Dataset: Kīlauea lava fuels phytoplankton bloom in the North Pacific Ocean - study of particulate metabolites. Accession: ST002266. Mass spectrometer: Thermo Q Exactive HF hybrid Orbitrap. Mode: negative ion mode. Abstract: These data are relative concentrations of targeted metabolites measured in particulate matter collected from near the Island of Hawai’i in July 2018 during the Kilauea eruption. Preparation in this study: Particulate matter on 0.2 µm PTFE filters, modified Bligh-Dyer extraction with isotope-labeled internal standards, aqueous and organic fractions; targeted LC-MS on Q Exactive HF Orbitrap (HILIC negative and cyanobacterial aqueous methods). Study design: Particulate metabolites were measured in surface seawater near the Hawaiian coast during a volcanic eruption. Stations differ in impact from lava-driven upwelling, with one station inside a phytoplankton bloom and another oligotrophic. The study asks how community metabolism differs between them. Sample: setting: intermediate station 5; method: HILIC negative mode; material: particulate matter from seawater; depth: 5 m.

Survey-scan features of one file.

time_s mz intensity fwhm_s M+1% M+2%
666 91.0581 1.3e5 6 - -
666 88.0393 5.7e4 9 - -
666 136.9314 4.7e4 6 - -
666 60.9794 3.2e4 5 - -
667 155.0585 3.2e5 10 - -
667 120.9538 3.2e5 48 14 44
667 191.9752 7.5e4 31 - -
667 154.0615 6.4e4 8 - -
667 157.0506 6.1e4 8 - -
667 216.7806 5.0e4 19 - -
667 74.9607 4.3e4 22 - -
667 239.1068 3.4e4 6 - -
667 185.0450 2.9e4 7 - -
668 178.8147 3.1e5 22 - -
668 102.9876 2.5e5 6 - -
668 60.8694 1.6e5 7 - -
668 87.0440 1.0e5 15 - -
668 178.9448 7.7e4 31 - -
668 214.7831 7.4e4 25 - -
668 60.9753 4.8e4 8 - -
668 149.9618 4.6e4 27 - -
668 222.7648 4.1e4 6 - -
668 98.9729 3.8e4 13 - -
668 148.9490 3.3e4 5 - -
668 242.1038 3.2e4 6 - -
668 85.0283 3.1e4 8 - -
668 150.9462 3.1e4 6 - -
669 152.9469 2.7e5 25 - -
669 107.0352 2.4e5 5 - -
669 142.9165 2.3e5 9 - -
669 176.8167 2.0e5 19 - -
669 132.0558 1.4e5 12 - -
669 168.9245 1.2e5 17 - -
669 95.9750 9.2e4 7 - -
669 210.9379 8.4e4 42 - -
669 135.0059 4.8e4 13 - -
670 166.9273 2.4e5 25 - -
670 110.9334 2.0e5 38 - -
670 109.0397 1.6e5 7 - -
670 92.0243 1.0e5 9 - -
